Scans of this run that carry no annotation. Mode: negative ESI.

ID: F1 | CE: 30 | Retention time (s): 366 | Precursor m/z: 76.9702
            Ion m/z  Relative intensity
---------------------------------------
            59.9679                 100
            76.9716                  31

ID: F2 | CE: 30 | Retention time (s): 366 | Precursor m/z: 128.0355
            Ion m/z  Relative intensity
---------------------------------------
            45.9935                 100

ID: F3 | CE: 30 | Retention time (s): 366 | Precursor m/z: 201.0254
            Ion m/z  Relative intensity
---------------------------------------
            59.0144                 100
           125.0159                   4
            76.9708                   3

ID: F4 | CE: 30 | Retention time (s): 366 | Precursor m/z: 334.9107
            Ion m/z  Relative intensity
---------------------------------------
           188.9384                 100
           294.9044                  41
           228.9323                  23
           167.0440                   6
           273.0077                   4
           255.9878                   3
           150.0196                   2
           162.9612                   2

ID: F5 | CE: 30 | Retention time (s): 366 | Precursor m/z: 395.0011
            Ion m/z  Relative intensity
---------------------------------------
           188.9381                 100
           207.0378                  42
           270.9419                  38
           273.0120                  31
           313.0038                  27
           167.0417                  18
           145.0612                  14
           255.9799                  13
           272.9178                  12
           249.0508                  12
           141.0141                  11
           294.9057                  10
            59.0120                   8
           230.9379                   6

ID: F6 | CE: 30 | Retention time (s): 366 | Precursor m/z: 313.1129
            Ion m/z  Relative intensity
---------------------------------------
           145.0626                 100
           167.0434                  65
           188.9375                  34
           127.0526                  32
           207.0386                  19
           294.9049                   8
           162.9631                   6
           150.0144                   5
           128.0373                   5
           273.0211                   4
           255.9757                   4
            59.0190                   3
           272.9110                   3
           109.0460                   3

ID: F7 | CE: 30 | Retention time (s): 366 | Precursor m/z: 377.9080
            Ion m/z  Relative intensity
---------------------------------------
           294.9013                 100
           189.9391                  48
           295.9119                  20
           198.9535                  16

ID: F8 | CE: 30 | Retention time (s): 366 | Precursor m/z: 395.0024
            Ion m/z  Relative intensity
---------------------------------------
           188.9397                 100
           207.0368                  71
           270.9403                  66
           273.0048                  54
           145.0629                  24
           272.9036                  21
           167.0451                  17
           313.0022                  17
           289.0294                  15
           162.9584                  14
            59.0154                  13
           204.9700                  11
           109.0382                   8
           288.8813                   7

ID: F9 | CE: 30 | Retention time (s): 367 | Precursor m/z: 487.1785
            Ion m/z  Relative intensity
---------------------------------------
           145.0616                 100
           322.9668                  16
           377.0927                   7
           127.0515                   6
           263.0552                   6
           141.0208                   4
           128.0376                   4
           240.9753                   3
           119.0379                   3
           323.0271                   3
           113.0230                   2
           109.0430                   2

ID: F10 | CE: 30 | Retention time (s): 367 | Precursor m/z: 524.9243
            Ion m/z  Relative intensity
---------------------------------------
           400.8672                 100
           418.9619                  32
           425.8894                  17
           378.9617                  11
           484.8339                  11
           400.9020                   9
           400.9526                   7
           484.9442                   6
           408.8845                   6
           484.8773                   6
           504.8989                   3
           462.9763                   2

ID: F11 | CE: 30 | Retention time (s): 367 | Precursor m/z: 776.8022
            Ion m/z  Relative intensity
---------------------------------------
           590.9062                 100
           612.7914                  84
           694.8104                  77

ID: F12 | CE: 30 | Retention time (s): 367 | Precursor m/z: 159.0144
            Ion m/z  Relative intensity
---------------------------------------
            59.0140                 100
            99.9291                  19

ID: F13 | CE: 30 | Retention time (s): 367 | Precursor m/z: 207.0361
            Ion m/z  Relative intensity
---------------------------------------
           167.0401                 100
           150.0146                 100
           150.0222                  85
           128.0430                  79
            82.9745                  78
           100.9679                  62
           149.0307                  52
           122.9594                  51
            61.0204                  45
            59.0131                  42
            56.9964                  38
           127.0514                  35
           167.0545                  20

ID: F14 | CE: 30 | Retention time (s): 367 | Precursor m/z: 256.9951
            Ion m/z  Relative intensity
---------------------------------------
           178.9824                 100
            59.0149                  94
           174.9915                  92
           131.0023                  67

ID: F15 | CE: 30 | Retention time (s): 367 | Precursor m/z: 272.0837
            Ion m/z  Relative intensity
---------------------------------------
           189.9370                 100
           104.0365                  58
           166.0094                  47
           188.9424                  44
            82.9749                  44
           145.0610                  39
           127.0472                  18
           109.0383                   8
            74.0306                   7

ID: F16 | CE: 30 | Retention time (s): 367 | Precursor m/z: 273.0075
            Ion m/z  Relative intensity
---------------------------------------
           188.9404                 100
           167.0440                  35
           150.0162                   7
            82.9738                   5
           149.0369                   3
           190.9504                   2

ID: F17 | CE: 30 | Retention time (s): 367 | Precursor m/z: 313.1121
            Ion m/z  Relative intensity
---------------------------------------
           145.0627                 100
           167.0430                  79
           188.9391                  37
           127.0513                  32
           207.0397                  20
           273.0049                  16
           255.9865                  12
           128.0394                   8
           149.0296                   6
           189.0236                   6
           162.9561                   5
           109.0390                   5
           272.9170                   4
           122.9688                   3

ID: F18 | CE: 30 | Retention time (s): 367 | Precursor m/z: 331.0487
            Ion m/z  Relative intensity
---------------------------------------
           167.0414                 100
           204.9719                  70
            59.0146                  51
           248.9762                  21
           141.0183                  15
           186.9603                   7
           249.0453                   5
           164.9761                   4
           122.9688                   4
           164.9878                   3

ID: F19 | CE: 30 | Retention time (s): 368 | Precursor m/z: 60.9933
            Ion m/z  Relative intensity
---------------------------------------
            60.9941                 100

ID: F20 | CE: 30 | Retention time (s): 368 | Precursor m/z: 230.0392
            Ion m/z  Relative intensity
---------------------------------------
            61.9883                 100
           127.0517                  30
           168.0438                  21
           151.0198                  19
           122.9665                  16
           149.0304                   9
           128.0563                   8
           150.0300                   7
            41.9973                   6
            82.9737                   5
           167.0454                   5

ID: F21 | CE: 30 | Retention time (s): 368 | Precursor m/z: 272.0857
            Ion m/z  Relative intensity
---------------------------------------
           104.0350                 100
           188.9430                  72
           145.0605                  63
           127.0504                  59
            74.0271                  56

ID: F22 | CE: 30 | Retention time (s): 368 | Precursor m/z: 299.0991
            Ion m/z  Relative intensity
---------------------------------------
           173.0122                 100
           217.0020                  93
           131.0486                  90
            59.0147                  63
           156.9827                  24
           153.0240                  16
           127.0512                  15

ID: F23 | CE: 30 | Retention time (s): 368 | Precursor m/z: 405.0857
            Ion m/z  Relative intensity
---------------------------------------
           159.0183                 100
           298.9907                  98
           245.0432                  89
           141.0169                  87
           158.9604                  71
           240.9593                  62
            59.0152                  44

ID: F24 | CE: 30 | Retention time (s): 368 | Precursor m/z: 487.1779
            Ion m/z  Relative intensity
---------------------------------------
           145.0581                 100
           127.0522                  33
           161.0533                  18
           113.0239                  15
           402.8589                   7

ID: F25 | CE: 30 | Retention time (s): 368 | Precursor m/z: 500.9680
            Ion m/z  Relative intensity
---------------------------------------
           312.9957                 100
           376.8994                  81
           394.8583                  59
           145.0610                  52
           357.0774                  20
           418.9644                  17
           394.9901                  16
           395.0034                  16
           294.9088                  14
           378.9743                  10
           294.8967                   9
           241.1166                   8
           418.8575                   8
           400.8588                   5

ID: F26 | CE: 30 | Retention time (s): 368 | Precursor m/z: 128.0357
            Ion m/z  Relative intensity
---------------------------------------
            45.9952                 100

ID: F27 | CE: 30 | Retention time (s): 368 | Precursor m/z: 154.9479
            Ion m/z  Relative intensity
---------------------------------------
            59.0147                 100
            76.9686                   7
           136.9349                   4

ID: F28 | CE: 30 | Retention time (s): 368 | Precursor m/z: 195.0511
            Ion m/z  Relative intensity
---------------------------------------
           159.8913                 100
           176.8981                  95
           116.9274                  51
            75.0114                  17
            41.9982                   6
            59.0163                   4

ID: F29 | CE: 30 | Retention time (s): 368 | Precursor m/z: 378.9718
            Ion m/z  Relative intensity
---------------------------------------
           294.9069                 100
           167.0419                  31
           272.9156                  28
           255.9804                  19
           150.0196                  19
           188.9531                  17
           188.9377                  13
           334.9038                  13
           255.9892                  12
           145.0596                   9
           294.8809                   8
           127.0491                   8
           258.0381                   8
            59.0168                   4

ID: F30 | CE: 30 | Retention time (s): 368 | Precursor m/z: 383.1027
            Ion m/z  Relative intensity
---------------------------------------
           241.0751                 100
           113.0197                  52
           223.0615                  50
           139.0358                  47
           321.0441                  24
           111.0106                  23
           141.0178                  21
            97.0397                  18
           168.0626                  12
           197.0780                   9
           126.0298                   5

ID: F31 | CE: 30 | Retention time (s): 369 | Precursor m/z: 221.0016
            Ion m/z  Relative intensity
---------------------------------------
            59.0147                 100

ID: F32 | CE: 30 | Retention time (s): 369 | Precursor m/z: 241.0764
            Ion m/z  Relative intensity
---------------------------------------
           158.9573                 100
            59.0154                  96
           114.9701                  81
           127.0559                  22

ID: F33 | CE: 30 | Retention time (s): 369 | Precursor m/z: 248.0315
            Ion m/z  Relative intensity
---------------------------------------
           107.0629                 100
            80.9698                  43

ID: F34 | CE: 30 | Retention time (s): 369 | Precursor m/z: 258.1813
            Ion m/z  Relative intensity
---------------------------------------
           214.1999                 100
           113.0328                  73

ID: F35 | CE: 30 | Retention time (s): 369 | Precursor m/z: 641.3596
            Ion m/z  Relative intensity
---------------------------------------
           641.3608                 100
           527.3190                  54
           527.2968                  22
           428.2249                  13

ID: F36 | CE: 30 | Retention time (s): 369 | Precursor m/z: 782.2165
            Ion m/z  Relative intensity
---------------------------------------
           782.2180                 100
            61.9883                  18
           719.2105                  10
           145.0596                   1

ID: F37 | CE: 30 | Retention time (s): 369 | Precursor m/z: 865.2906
            Ion m/z  Relative intensity
---------------------------------------
           719.2222                 100

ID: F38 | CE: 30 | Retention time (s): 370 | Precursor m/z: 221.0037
            Ion m/z  Relative intensity
---------------------------------------
           138.9977                 100
            59.0171                  76

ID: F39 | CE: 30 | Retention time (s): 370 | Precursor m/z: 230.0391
            Ion m/z  Relative intensity
---------------------------------------
            61.9892                 100
           127.0524                  19
           168.0483                  14
           128.0364                  11
           150.0345                   9
           151.0212                   7
            83.9780                   4
           189.9335                   4

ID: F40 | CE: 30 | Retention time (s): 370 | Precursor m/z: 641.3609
            Ion m/z  Relative intensity
---------------------------------------
           527.3343                 100
           527.3176                  44
           476.9042                  10

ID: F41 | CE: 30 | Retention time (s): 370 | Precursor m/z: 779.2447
            Ion m/z  Relative intensity
---------------------------------------
           719.2285                 100

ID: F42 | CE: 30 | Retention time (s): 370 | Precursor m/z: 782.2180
            Ion m/z  Relative intensity
---------------------------------------
           782.2241                 100
            61.9887                  19
           719.2423                  17
           720.2393                   5

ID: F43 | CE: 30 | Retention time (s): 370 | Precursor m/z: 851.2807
            Ion m/z  Relative intensity
---------------------------------------
           719.2175                 100
           719.2405                  32
           851.2859                   5
           131.0452                   3

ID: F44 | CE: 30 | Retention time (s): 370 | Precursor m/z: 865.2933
            Ion m/z  Relative intensity
---------------------------------------
           719.2278                 100

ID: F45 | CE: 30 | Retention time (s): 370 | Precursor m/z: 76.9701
            Ion m/z  Relative intensity
---------------------------------------
            59.9667                 100
            76.9711                  48

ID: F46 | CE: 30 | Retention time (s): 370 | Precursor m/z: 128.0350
            Ion m/z  Relative intensity
---------------------------------------
            45.9940                 100

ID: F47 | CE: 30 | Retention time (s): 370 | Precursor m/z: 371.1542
            Ion m/z  Relative intensity
---------------------------------------
           203.1059                 100
           145.0610                  40
           127.0513                  33
           288.8847                  28
           247.0609                  26
           273.0086                  20
           185.0893                  17
           139.0862                  10
            59.0126                   6

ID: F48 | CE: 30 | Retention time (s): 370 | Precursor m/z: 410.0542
            Ion m/z  Relative intensity
---------------------------------------
           277.0175                 100
           180.9819                  15
           295.0264                  15
           277.0289                  14
           263.0476                  14
           104.0363                  12
           145.0614                  10
           295.0451                  10
           245.0527                   9
           104.0279                   6

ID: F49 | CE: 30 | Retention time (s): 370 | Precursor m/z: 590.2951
            Ion m/z  Relative intensity
---------------------------------------
           572.2770                 100
           560.2622                  99
           560.2930                  57
           573.2476                  29
           446.2530                  25
           506.8391                  13

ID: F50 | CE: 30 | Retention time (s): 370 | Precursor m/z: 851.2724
            Ion m/z  Relative intensity
---------------------------------------
           719.2267                 100
           131.0452                   5

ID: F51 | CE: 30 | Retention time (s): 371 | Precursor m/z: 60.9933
            Ion m/z  Relative intensity
---------------------------------------
            60.9955                 100

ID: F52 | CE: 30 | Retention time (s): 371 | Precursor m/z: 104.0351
            Ion m/z  Relative intensity
---------------------------------------
            74.0235                 100

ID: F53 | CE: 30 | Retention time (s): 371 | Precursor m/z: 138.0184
            Ion m/z  Relative intensity
---------------------------------------
           108.0180                 100

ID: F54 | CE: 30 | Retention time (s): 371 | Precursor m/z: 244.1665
            Ion m/z  Relative intensity
---------------------------------------
           145.0959                 100

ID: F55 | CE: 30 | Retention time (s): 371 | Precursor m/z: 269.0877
            Ion m/z  Relative intensity
---------------------------------------
           113.0337                 100
            59.0116                  48

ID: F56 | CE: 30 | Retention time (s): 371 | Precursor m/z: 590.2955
            Ion m/z  Relative intensity
---------------------------------------
           590.3007                 100
           560.2886                  67
           476.2622                  11
           572.2952                  11
           446.2355                   9
           543.2690                   8
           573.2783                   5

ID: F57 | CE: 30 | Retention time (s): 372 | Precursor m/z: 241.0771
            Ion m/z  Relative intensity
---------------------------------------
           158.9620                 100
            59.0123                  65
           114.9786                  36
           115.0260                  24

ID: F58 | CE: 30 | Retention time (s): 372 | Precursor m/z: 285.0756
            Ion m/z  Relative intensity
---------------------------------------
           131.0477                 100
           113.0352                  77
           203.1043                  62
           117.0224                  47
           114.0176                  47
           149.0315                  18

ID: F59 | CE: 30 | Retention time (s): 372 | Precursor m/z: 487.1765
            Ion m/z  Relative intensity
---------------------------------------
           145.0618                 100
           161.0418                  12
           127.0521                   7
           101.0280                   6
           457.2621                   5
            89.0239                   5
           119.0312                   4

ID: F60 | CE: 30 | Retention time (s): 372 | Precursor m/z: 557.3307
            Ion m/z  Relative intensity
---------------------------------------
           522.2775                 100
           442.2898                  84
           557.3302                  38
           539.3170                  37
           522.3152                  36
           167.0484                  31
           522.2943                  27

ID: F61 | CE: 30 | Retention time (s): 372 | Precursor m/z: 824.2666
            Ion m/z  Relative intensity
---------------------------------------
           719.2232                 100

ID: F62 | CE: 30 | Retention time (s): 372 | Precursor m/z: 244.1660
            Ion m/z  Relative intensity
---------------------------------------
           145.0942                 100

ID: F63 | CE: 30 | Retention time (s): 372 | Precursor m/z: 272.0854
            Ion m/z  Relative intensity
---------------------------------------
           145.0621                 100
           104.0351                  41
           127.0478                  37
           128.0362                  11
            74.0268                   6
           109.0369                   5

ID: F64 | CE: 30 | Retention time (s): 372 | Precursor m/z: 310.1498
            Ion m/z  Relative intensity
---------------------------------------
           236.1158                 100
            59.0141                  49
           147.0312                  17
           145.0640                  17
            72.9911                   9
            43.0220                   5
           164.0402                   5

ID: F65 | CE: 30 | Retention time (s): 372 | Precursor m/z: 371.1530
            Ion m/z  Relative intensity
---------------------------------------
           145.0606                 100
           203.1035                  59
           185.0912                  31
           182.9192                  31
           127.0481                   9

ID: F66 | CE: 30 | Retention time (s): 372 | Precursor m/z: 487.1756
            Ion m/z  Relative intensity
---------------------------------------
           145.0621                 100
           221.0689                  17
           161.0443                  10
           127.0519                   8
           263.0624                   6
           457.2662                   6
           101.0214                   4
           354.2028                   4
           343.0621                   4
           179.0561                   3
           214.1559                   2
           109.0449                   2

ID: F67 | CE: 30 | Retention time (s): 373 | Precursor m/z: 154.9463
            Ion m/z  Relative intensity
---------------------------------------
            59.0155                 100
            76.9752                   2

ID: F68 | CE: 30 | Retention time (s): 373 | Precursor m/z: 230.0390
            Ion m/z  Relative intensity
---------------------------------------
            61.9887                 100
           168.0474                  24
           127.0481                  19
           167.0528                  16
           145.0602                  11
           128.0338                  11
            42.0041                  10

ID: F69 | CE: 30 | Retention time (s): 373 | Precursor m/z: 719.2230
            Ion m/z  Relative intensity
---------------------------------------
           719.2315                 100
           569.1623                   8
           455.1216                   6
           569.1883                   4
           113.0239                   2

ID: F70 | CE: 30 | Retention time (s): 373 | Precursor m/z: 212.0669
            Ion m/z  Relative intensity
---------------------------------------
            41.9984                 100
           111.0164                  81

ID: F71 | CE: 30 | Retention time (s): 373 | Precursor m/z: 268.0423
            Ion m/z  Relative intensity
---------------------------------------
           162.0532                 100

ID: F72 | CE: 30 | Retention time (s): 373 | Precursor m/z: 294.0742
            Ion m/z  Relative intensity
---------------------------------------
           294.0710                 100
           130.0568                  40
            59.0169                  36

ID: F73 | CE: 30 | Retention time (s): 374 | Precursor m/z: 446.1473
            Ion m/z  Relative intensity
---------------------------------------
           104.0366                 100
           416.2548                  33
           366.1794                  21
           113.0285                  12
            74.0252                   9

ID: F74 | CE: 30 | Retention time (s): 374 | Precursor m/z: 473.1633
            Ion m/z  Relative intensity
---------------------------------------
           131.0457                 100
           113.0338                  15
           221.0690                  13
           161.0469                  12
           179.0569                   7
           114.0145                   6

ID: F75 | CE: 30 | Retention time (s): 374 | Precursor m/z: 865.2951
            Ion m/z  Relative intensity
---------------------------------------
           719.2281                 100
           719.2014                  54
           865.2935                   8

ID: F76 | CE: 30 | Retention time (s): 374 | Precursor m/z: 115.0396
            Ion m/z  Relative intensity
---------------------------------------
           114.9376                 100

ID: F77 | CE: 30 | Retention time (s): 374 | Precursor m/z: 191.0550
            Ion m/z  Relative intensity
---------------------------------------
           129.0195                 100

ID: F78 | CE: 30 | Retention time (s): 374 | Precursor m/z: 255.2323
            Ion m/z  Relative intensity
---------------------------------------
           255.2374                 100

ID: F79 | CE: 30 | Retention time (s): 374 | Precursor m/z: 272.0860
            Ion m/z  Relative intensity
---------------------------------------
           145.0596                 100
           104.0351                  35
            74.0252                  12
           127.0516                   6

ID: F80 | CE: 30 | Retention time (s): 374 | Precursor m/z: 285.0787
            Ion m/z  Relative intensity
---------------------------------------
           131.0452                 100
           113.0367                  37
           114.0183                  11
            59.0153                   4

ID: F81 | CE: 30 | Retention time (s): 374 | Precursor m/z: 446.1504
            Ion m/z  Relative intensity
---------------------------------------
           104.0367                 100
            97.0313                  44
           119.0305                  39
            74.0213                  23

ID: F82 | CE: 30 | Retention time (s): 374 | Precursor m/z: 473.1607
            Ion m/z  Relative intensity
---------------------------------------
           131.0460                 100
           113.0352                  13
           179.0533                  10
           161.0451                   8
            89.0225                   3
           101.0248                   3
           246.9799                   2
           221.0596                   2

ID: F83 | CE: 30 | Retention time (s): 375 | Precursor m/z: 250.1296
            Ion m/z  Relative intensity
---------------------------------------
           145.0640                 100
           127.0505                  94
            72.9919                  85
           104.0347                  25

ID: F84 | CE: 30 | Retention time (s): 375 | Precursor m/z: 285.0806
            Ion m/z  Relative intensity
---------------------------------------
           113.0401                 100
           131.0448                  54
            59.0137                  45
            42.0000                  10

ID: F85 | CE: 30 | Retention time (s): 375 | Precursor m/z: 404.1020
            Ion m/z  Relative intensity
---------------------------------------
            61.9890                 100
           258.1436                  22

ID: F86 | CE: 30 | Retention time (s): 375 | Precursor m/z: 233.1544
            Ion m/z  Relative intensity
---------------------------------------
           233.1506                 100
           136.9386                  99
           154.9432                  82
           154.9557                  19

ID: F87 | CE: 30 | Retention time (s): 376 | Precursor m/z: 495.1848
            Ion m/z  Relative intensity
---------------------------------------
           153.0648                 100
           126.0554                  98
           126.0662                  45
           153.0601                  33

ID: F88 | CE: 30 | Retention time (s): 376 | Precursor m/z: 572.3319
            Ion m/z  Relative intensity
---------------------------------------
           528.3255                 100
           542.3287                  51

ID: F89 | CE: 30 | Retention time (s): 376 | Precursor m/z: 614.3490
            Ion m/z  Relative intensity
---------------------------------------
           570.3222                 100
           614.3400                  23

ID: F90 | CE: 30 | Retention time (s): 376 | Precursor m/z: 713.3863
            Ion m/z  Relative intensity
---------------------------------------
           713.3863                 100
           695.3887                  23
           611.2354                  21

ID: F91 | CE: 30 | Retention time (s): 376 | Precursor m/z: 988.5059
            Ion m/z  Relative intensity
---------------------------------------
           988.5070                 100
           988.5319                  66
           988.6093                  13
           988.5554                  10

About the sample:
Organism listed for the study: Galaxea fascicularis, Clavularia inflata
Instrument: ABI Sciex 6600 TripleTOF
Study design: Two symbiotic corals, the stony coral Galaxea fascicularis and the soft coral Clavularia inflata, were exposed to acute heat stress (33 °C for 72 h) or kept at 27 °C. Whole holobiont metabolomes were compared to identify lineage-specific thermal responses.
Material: whole coral holobiont
Treatment: heat stress (33 °C)
Time: 72 h
Method: HILIC, negative mode
Run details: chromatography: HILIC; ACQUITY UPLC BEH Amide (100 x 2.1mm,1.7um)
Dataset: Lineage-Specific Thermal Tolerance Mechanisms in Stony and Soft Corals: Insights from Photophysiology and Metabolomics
